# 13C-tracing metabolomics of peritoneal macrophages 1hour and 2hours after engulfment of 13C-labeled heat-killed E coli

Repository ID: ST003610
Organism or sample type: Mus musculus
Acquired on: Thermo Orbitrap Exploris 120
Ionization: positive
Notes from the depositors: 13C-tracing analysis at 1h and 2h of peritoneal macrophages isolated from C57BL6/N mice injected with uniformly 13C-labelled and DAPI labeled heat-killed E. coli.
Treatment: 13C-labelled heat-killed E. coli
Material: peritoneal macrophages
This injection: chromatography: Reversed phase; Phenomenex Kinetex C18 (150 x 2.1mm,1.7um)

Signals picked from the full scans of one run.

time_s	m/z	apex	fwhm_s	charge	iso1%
42	150.128	9.0e4	4	-	-
42	247.111	6.3e4	2	-	-
42	267.134	5.6e4	4	-	-
42	230.096	2.3e5	3	-	-
42	74.060	6.6e4	4	-	-
42	268.141	5.8e4	2	-	-
42	133.927	5.7e4	4	-	-
42	170.961	5.0e4	4	-	-
42	172.977	9.0e5	3	-	-
42	381.986	2.2e5	3	1	12
42	149.940	1.4e5	4	-	-
42	91.113	1.1e5	4	-	-
42	238.952	7.0e4	5	-	-
42	477.104	5.7e4	3	-	-
42	88.076	5.2e4	8	-	-
42	151.937	5.0e4	4	-	-
42	172.956	8.4e5	4	1	4
42	171.149	1.9e5	61	-	-
42	72.081	1.7e5	4	-	-
42	229.907	1.7e5	4	-	-
42	136.115	9.9e4	4	-	-
42	448.290	6.4e4	2	-	-
42	76.039	6.2e4	7	-	-
42	102.055	5.9e4	4	-	-
42	231.904	5.8e4	4	-	-
42	163.054	5.7e4	5	-	-
42	259.021	5.2e4	8	-	-
43	315.080	6.2e5	3	1	10
43	443.986	1.9e5	5	-	-
43	224.948	1.2e5	6	-	-
43	294.101	1.2e5	7	1	19
43	195.968	1.1e5	5	-	-
43	177.958	6.8e4	5	-	-
43	217.155	6.5e4	2	-	-
43	236.957	1.6e5	4	-	-
43	291.907	1.6e5	4	-	-
43	560.079	1.5e5	6	-	-
43	218.984	1.0e5	5	-	-
43	349.018	7.9e4	8	-	-
43	137.046	9.8e5	5	1	6
43	193.930	4.1e5	6	-	-
43	234.957	3.1e5	6	-	-
43	211.941	2.2e5	7	-	-
43	344.014	1.2e5	8	-	-
43	146.027	1.1e5	5	-	-
43	302.020	7.0e4	8	-	-
43	181.996	5.8e4	4	-	-
43	252.944	5.7e4	9	-	-
43	293.098	9.4e5	8	-	-
43	167.013	1.2e5	60	-	-
43	126.987	7.3e4	7	-	-
43	74.096	7.2e4	4	-	-
43	210.009	6.2e4	6	-	-
44	133.032	3.1e5	5	-	-
44	202.078	8.5e5	50	-	-
44	125.986	2.3e5	4	-	-
44	347.013	2.0e5	8	-	-
44	187.000	1.9e5	10	-	-
44	168.983	1.8e5	8	-	-
44	155.075	1.7e5	5	-	-
44	104.053	1.2e5	5	-	-
44	69.045	9.1e4	7	-	-
44	112.520	7.1e4	8	-	-
44	83.060	5.0e4	3	-	-
44	99.531	3.1e5	31	-	-
44	178.991	1.2e5	59	-	-
44	169.006	6.5e4	5	-	-
44	145.990	1.1e5	6	-	-
44	155.975	6.9e4	59	-	-
44	165.983	6.4e4	45	-	-
45	112.018	5.4e5	6	-	-
45	127.979	2.0e5	6	-	-
45	329.160	7.3e4	9	-	-
45	403.233	5.7e5	61	-	-
45	203.081	1.5e5	61	-	-
45	153.041	3.3e5	5	-	-
45	105.520	1.5e5	7	-	-
45	186.981	1.2e5	59	-	-
45	486.961	9.5e4	9	1	23
45	103.019	5.9e4	5	-	-
46	102.034	6.6e5	6	-	-
46	165.055	2.6e5	6	1	9
46	191.111	1.4e5	5	-	-
46	140.996	9.0e4	9	-	-
46	180.990	8.9e4	58	-	-
46	136.076	6.3e4	11	-	-
46	139.988	5.6e4	16	-	-
46	97.515	4.6e5	5	-	-
46	141.114	2.8e5	8	-	-
46	170.982	1.1e5	13	-	-
46	182.029	1.0e5	8	-	-
46	100.510	7.2e5	6	-	-
46	118.528	2.4e5	8	-	-
46	186.993	1.5e5	12	-	-
46	89.008	7.5e4	35	-	-
46	337.015	5.0e4	8	-	-
46	81.521	8.2e5	6	-	-
46	184.986	3.3e5	6	-	-
47	181.996	8.9e4	4	-	-
47	186.009	5.1e4	9	-	-
47	190.988	2.4e5	14	-	-
47	142.967	7.9e4	12	-	-
49	184.985	3.0e5	1	1	7
49	146.961	6.7e4	56	-	-
49	169.977	1.6e5	35	-	-
49	214.004	1.1e5	15	-	-
49	181.996	7.6e4	5	-	-
49	98.510	6.5e4	3	-	-
50	98.014	1.2e5	37	-	-
50	90.507	3.9e5	11	-	-
50	128.951	2.4e5	56	-	-
50	173.977	5.2e4	16	-	-
50	184.986	3.0e5	10	-	-
51	100.510	7.9e5	7	-	-
51	118.528	2.5e5	4	-	-
52	343.212	1.7e5	61	1	21
52	404.236	1.3e5	19	-	-
52	68.994	1.4e5	10	-	-
52	168.013	6.5e4	11	-	-
52	138.122	8.7e5	4	-	-
52	119.086	2.0e5	28	-	-
52	156.991	8.9e4	14	-	-
53	81.521	7.9e5	7	-	-
53	91.113	1.1e5	9	-	-
53	137.119	7.6e4	10	-	-
53	136.115	1.0e5	9	-	-
53	144.982	6.5e4	56	-	-
53	138.122	9.0e5	6	-	-
53	68.994	1.3e5	3	-	-
53	82.537	6.5e5	14	-	-
53	87.004	4.4e5	29	-	-
54	158.961	9.7e5	1	-	-
54	141.114	3.0e5	7	-	-
54	186.956	3.7e5	5	-	-
54	181.996	5.8e4	1	-	-
54	100.014	1.2e5	41	-	-
55	70.013	2.6e5	13	-	-
55	181.996	7.2e4	1	-	-
55	118.528	2.5e5	2	-	-
56	100.510	6.7e5	1	-	-
56	171.993	2.2e5	6	-	-
56	239.103	1.2e5	7	-	-
56	132.105	6.1e4	6	-	-
56	186.956	4.4e5	2	-	-
56	70.013	2.5e5	2	-	-
57	68.993	1.7e5	2	-	-
57	112.528	6.4e4	62	-	-
57	133.105	5.9e5	4	-	-
57	132.099	7.0e4	3	-	-
58	141.114	3.0e5	4	-	-
58	97.515	4.6e5	6	-	-
58	132.105	6.2e4	2	-	-
59	83.536	9.6e4	12	-	-
59	118.528	2.5e5	4	-	-
59	383.712	7.7e4	2	-	-
59	100.510	7.1e5	2	-	-
59	189.123	2.8e5	4	1	9
60	90.507	3.7e5	27	-	-
60	203.139	1.8e5	8	-	-
60	232.980	5.4e4	6	-	-
60	112.018	5.4e5	26	-	-
60	261.145	1.8e5	6	-	-
60	81.521	8.0e5	8	-	-
60	115.964	1.4e5	16	-	-
60	218.139	6.2e4	5	-	-
60	215.139	6.0e4	6	-	-
61	166.086	2.4e5	2	-	-
61	102.092	5.3e4	60	-	-
62	111.020	1.1e6	2	-	-
62	109.023	1.6e5	27	-	-
62	97.515	5.1e5	1	-	-
62	269.113	7.9e4	5	-	-
63	91.028	1.3e5	58	-	-
63	81.521	8.0e5	1	-	-
63	102.034	5.9e5	8	-	-
63	156.991	9.5e4	41	-	-
63	110.542	8.0e4	55	-	-
63	282.910	6.6e4	47	-	-
63	125.986	2.0e5	3	-	-
63	143.997	9.1e4	58	-	-
64	73.532	1.3e5	45	-	-
64	112.520	5.2e4	2	-	-
64	154.990	7.0e5	32	-	-
64	118.528	2.9e5	4	-	-
64	90.009	3.4e5	43	-	-
64	81.521	8.3e5	2	-	-
64	181.996	8.6e4	10	-	-
65	68.994	1.8e5	4	-	-
65	97.515	5.0e5	6	-	-
65	78.999	5.3e4	22	-	-
66	253.118	3.0e5	9	-	-
66	161.970	6.6e4	56	-	-
66	179.493	5.4e4	36	-	-
66	77.999	3.2e5	27	-	-
67	100.510	7.0e5	12	-	-
67	115.964	1.4e5	19	-	-
67	117.960	6.1e4	54	-	-
67	141.114	3.0e5	7	-	-
67	80.050	6.8e4	49	-	-
67	172.977	3.7e5	2	-	-
68	102.034	5.6e5	6	-	-
68	181.996	7.3e4	4	-	-
68	294.145	7.2e4	9	-	-
68	184.986	3.0e5	14	-	-
69	172.977	3.9e5	32	-	-
69	68.993	1.5e5	4	-	-
69	201.008	2.9e5	48	1	9
69	143.040	7.6e4	53	-	-
69	130.008	7.0e4	55	-	-
69	118.528	2.7e5	1	-	-
69	120.024	5.0e4	39	-	-
70	81.521	8.3e5	10	-	-
70	200.972	3.6e5	28	-	-
70	68.993	1.7e5	4	-	-
70	181.996	6.3e4	1	2	35
70	102.034	5.2e5	4	-	-
70	148.977	2.1e5	18	-	-
70	154.967	1.3e5	53	-	-
70	217.155	9.2e4	11	-	-
70	111.969	9.2e4	58	-	-
70	119.528	6.5e4	17	-	-
70	140.951	5.2e4	46	-	-
71	141.114	2.7e5	3	-	-
71	143.959	5.4e4	32	-	-
71	184.961	5.3e4	38	-	-
71	141.114	3.0e5	1	-	-
71	151.035	1.0e5	60	1	12
72	118.528	2.9e5	3	-	-
72	119.086	2.0e5	6	-	-
73	170.096	1.0e5	65	1	18
73	267.134	6.2e4	14	-	-
73	77.999	2.9e5	4	-	-
73	148.977	2.2e5	27	-	-
73	99.531	2.7e5	2	-	-
73	141.114	2.5e5	1	-	-
74	97.515	5.0e5	5	-	-
74	184.986	3.0e5	10	-	-
74	118.086	2.1e5	4	-	-
74	181.996	6.4e4	2	-	-
74	112.018	4.6e5	7	-	-
74	141.114	2.5e5	2	-	-
74	156.966	1.2e5	45	-	-
74	68.994	1.5e5	3	-	-
75	97.515	4.6e5	2	-	-
75	118.528	2.7e5	3	-	-
75	139.963	8.1e4	57	-	-
75	171.993	3.5e5	25	1	5
75	70.013	3.0e5	19	-	-
76	102.034	4.9e5	2	-	-
76	176.972	5.2e5	22	-	-
76	183.988	8.3e4	58	-	-
76	181.996	7.4e4	8	-	-
76	77.999	3.1e5	3	-	-
76	114.074	1.0e5	50	-	-
77	111.020	1.1e6	6	-	-
77	141.114	2.7e5	1	-	-
77	111.550	5.6e4	22	-	-
77	154.990	6.7e5	28	-	-
77	118.086	2.2e5	8	-	-
77	130.967	2.1e5	46	-	-
77	97.515	4.7e5	1	-	-
77	99.531	2.9e5	27	-	-
77	70.013	2.8e5	3	-	-
78	118.528	3.1e5	6	-	-
78	223.064	9.3e4	50	-	-
78	87.004	4.6e5	27	-	-
78	125.986	2.1e5	23	-	-
78	83.038	6.9e4	15	-	-
79	102.034	5.3e5	3	-	-
79	223.988	4.3e5	41	-	-
79	120.081	4.2e5	9	-	-
79	141.114	2.9e5	7	-	-
79	283.263	1.0e5	61	-	-
79	131.974	3.7e5	54	-	-
79	175.116	3.2e5	14	-	-
80	82.537	6.8e5	46	-	-
80	97.515	4.6e5	5	-	-
80	158.003	3.7e5	38	-	-
80	101.096	1.1e5	53	-	-
80	88.023	7.7e4	54	-	-
80	121.065	1.6e5	56	-	-
80	186.131	7.3e4	53	-	-
80	279.093	2.1e5	62	1	21
81	90.507	3.0e5	3	-	-
81	79.018	4.6e5	40	-	-
81	276.897	7.1e4	49	-	-
81	159.969	6.2e5	57	-	-
81	112.018	4.3e5	2	-	-
81	176.013	9.2e4	58	-	-
81	102.034	4.4e5	2	-	-
81	120.081	4.2e5	3	-	-
81	158.003	3.4e5	6	-	-
81	77.999	3.0e5	6	-	-
81	68.994	1.8e5	10	-	-
81	105.016	6.0e4	50	-	-
82	111.020	1.0e6	2	-	-
82	170.488	8.1e4	51	-	-
82	119.086	2.1e5	22	-	-
83	126.972	1.2e5	57	-	-
83	115.964	1.2e5	1	-	-
83	111.020	9.8e5	1	-	-
84	171.993	3.1e5	19	-	-
84	87.081	1.5e5	48	-	-
84	155.003	5.7e4	47	-	-
84	115.964	1.3e5	18	-	-
84	118.528	2.7e5	2	-	-
84	70.013	2.9e5	16	-	-
85	167.999	9.9e4	53	-	-
85	181.996	7.8e4	6	-	-
86	304.892	6.8e4	47	-	-
86	90.507	3.4e5	11	-	-
86	182.962	8.9e4	58	-	-
87	102.034	4.9e5	6	-	-
87	111.020	1.0e6	4	-	-
87	118.086	2.1e5	11	-	-
87	100.076	1.7e5	60	-	-
88	79.018	4.4e5	16	-	-
88	158.003	3.0e5	14	-	-
88	81.521	8.1e5	14	-	-
89	125.986	1.9e5	12	-	-
89	181.996	8.6e4	7	-	-
89	102.034	4.4e5	1	-	-
90	182.029	5.7e4	38	-	-
90	202.078	8.1e5	9	-	-
90	219.134	3.9e5	12	1	11
91	102.034	4.7e5	3	-	-
91	223.988	4.4e5	12	-	-
91	195.993	2.5e5	53	-	-
91	236.939	5.8e4	40	-	-
93	246.145	1.5e5	15	1	14
94	200.972	4.1e5	30	-	-
94	224.988	5.5e4	58	-	-
95	118.086	1.9e5	7	-	-
95	203.086	1.5e5	61	-	-
95	176.972	4.7e5	20	-	-
96	111.021	9.9e5	1	-	-
96	184.986	2.6e5	9	-	-
96	223.988	4.5e5	6	-	-
97	102.034	4.4e5	6	-	-
97	141.114	3.0e5	6	-	-
97	181.996	6.4e4	2	-	-
97	186.956	7.0e5	44	-	-
98	199.988	2.9e5	47	-	-
98	204.967	1.1e5	46	-	-
98	111.020	1.1e6	3	-	-
98	223.108	6.0e5	3	-	-
98	260.161	1.0e5	6	1	12
98	425.215	9.5e4	32	-	-
99	131.974	3.0e5	4	-	-
99	194.118	2.5e5	2	-	-
99	102.128	1.9e5	3	-	-
99	578.275	1.1e5	1	-	-
99	578.024	7.6e4	1	-	-
99	200.996	5.8e4	56	-	-
99	113.964	1.0e6	2	-	-
99	720.389	3.1e5	1	-	-
99	719.887	1.6e5	1	-	-
99	210.112	7.6e4	2	-	-
99	718.884	7.1e4	1	2	139
100	223.108	1.1e6	2	1	11
100	757.412	4.2e5	1	-	-
100	485.438	4.1e5	1	-	-
100	606.296	2.7e5	1	2	89
100	755.406	1.0e5	1	2	146
100	224.631	7.8e4	1	-	-
100	196.097	6.7e4	2	-	-
100	237.123	3.4e5	2	1	11
100	606.546	3.1e5	1	-	-
100	485.238	3.0e5	1	-	-
100	485.639	2.7e5	1	-	-
100	395.608	1.8e5	1	-	-
100	494.008	1.8e5	1	-	-
100	494.258	1.7e5	1	-	-
100	488.241	1.4e5	1	-	-
100	610.050	1.1e5	1	-	-
100	609.799	1.1e5	1	2	81
100	485.839	1.0e5	1	-	-
100	395.809	9.3e4	1	-	-
100	264.169	6.7e4	1	-	-
100	203.139	6.0e5	2	1	8
100	189.123	4.0e5	2	1	6
100	281.150	1.4e5	2	1	12
100	488.041	1.3e5	1	-	-
100	411.955	1.1e5	1	-	-
100	355.672	8.2e4	1	-	-
100	412.206	7.9e4	1	-	-
100	132.102	6.2e4	2	-	-
100	316.187	5.5e4	2	-	-
100	233.150	4.6e5	2	1	12
100	439.224	1.7e5	1	-	-
100	590.052	6.8e4	1	-	-
100	324.190	5.7e4	1	-	-
101	247.129	5.1e5	2	1	10
101	533.864	2.8e5	1	-	-
101	533.663	1.9e5	1	-	-
101	534.064	1.7e5	1	-	-
101	667.078	1.7e5	1	-	-
101	367.870	1.5e5	1	-	-
101	534.264	1.2e5	1	-	-
101	261.144	4.6e5	2	1	10
